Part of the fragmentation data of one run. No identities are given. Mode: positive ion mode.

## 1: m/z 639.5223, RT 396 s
133.084  35, 171.128  21, 225.023  27, 231.028  25, 295.211  25, 326.121  31, 337.108  60, 337.180  21, 385.227  23, 470.002  23, 532.255  23, 534.964  24, 561.327  23, 590.427  22, 620.645  22, 636.556  33, 637.556  36, 639.517  999

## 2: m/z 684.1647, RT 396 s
108.082  369, 115.072  241, 117.087  999, 137.103  172, 157.121  161, 161.117  155, 166.128  196, 175.131  931, 215.142  202, 233.174  309, 291.215  170, 313.311  149, 316.277  149, 338.107  220, 365.132  464, 366.141  494, 367.149  202, 483.355  158

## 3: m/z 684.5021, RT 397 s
99.077  258, 101.092  327, 108.083  589, 115.071  214, 117.090  975, 137.104  744, 157.095  214, 159.136  162, 175.132  444, 176.138  251, 233.174  999, 337.106  282, 365.134  210, 366.139  165, 367.143  276, 378.842  155, 465.347  162, 681.553  234

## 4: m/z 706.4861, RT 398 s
101.091  196, 117.088  186, 135.111  74, 137.105  248, 159.134  106, 175.131  130, 207.145  66, 217.177  68, 233.177  124, 296.892  80, 302.205  112, 365.137  999, 366.140  300, 366.193  74, 367.145  74, 541.537  66, 643.511  68, 706.484  479

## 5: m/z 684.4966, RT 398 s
83.078  128, 87.041  207, 99.078  297, 108.081  125, 115.076  166, 116.074  125, 117.089  999, 137.106  267, 166.129  446, 175.131  340, 204.150  196, 215.158  136, 233.179  324, 291.218  310, 337.107  259, 366.146  226, 367.142  229, 681.575  144

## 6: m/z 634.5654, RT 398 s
106.063  134, 117.088  218, 123.041  188, 127.145  143, 166.133  203, 171.136  999, 205.118  203, 229.126  143, 309.190  134, 313.313  237, 325.131  134, 337.107  193, 337.192  139, 348.205  173, 447.944  139, 509.418  242, 554.384  148, 634.556  663

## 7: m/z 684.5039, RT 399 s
99.077  158, 101.093  235, 108.083  257, 115.072  149, 117.088  999, 118.088  114, 159.136  173, 166.129  208, 175.133  332, 195.152  154, 204.154  169, 233.174  313, 262.194  107, 291.219  177, 292.224  100, 338.110  137, 349.264  119, 365.137  154

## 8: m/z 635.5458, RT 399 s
111.106  158, 117.086  178, 171.139  999, 175.132  290, 197.218  184, 205.012  153, 225.228  204, 255.265  270, 263.899  153, 286.889  158, 313.309  189, 338.120  173, 360.189  163, 416.740  245, 509.426  235, 633.457  372, 633.556  148, 635.554  178

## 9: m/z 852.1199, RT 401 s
101.093  337, 108.080  337, 115.073  318, 117.088  465, 137.105  340, 159.137  227, 175.132  588, 176.132  178, 204.153  561, 233.176  999, 262.200  578, 291.216  364, 291.715  178, 292.223  183, 320.241  293, 349.261  235, 407.295  208, 426.315  189

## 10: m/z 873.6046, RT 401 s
117.090  87, 175.133  145, 198.223  75, 273.192  87, 279.200  94, 311.206  91, 312.297  117, 337.745  80, 409.255  110, 533.461  77, 559.773  75, 816.503  80, 869.644  120, 869.683  105, 870.679  157, 871.128  98, 871.611  155, 873.597  999

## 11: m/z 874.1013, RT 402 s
101.091  81, 115.069  64, 117.089  53, 159.137  97, 175.129  51, 217.104  40, 273.200  52, 316.244  39, 418.308  41, 501.687  42, 679.449  42, 738.525  83, 870.622  45, 870.681  65, 871.136  71, 871.633  116, 872.598  246, 874.101  999

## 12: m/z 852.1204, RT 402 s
99.077  197, 108.082  220, 115.074  380, 117.087  662, 137.103  335, 157.118  214, 166.128  173, 175.132  999, 195.147  178, 204.154  448, 215.162  171, 233.175  814, 234.177  258, 262.197  307, 291.214  499, 291.718  317, 320.243  322, 349.257  241

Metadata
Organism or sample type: Homo sapiens
Mass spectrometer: maXis
Sample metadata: material: skin; clinical group: healthy
Title: DrugMetabolism
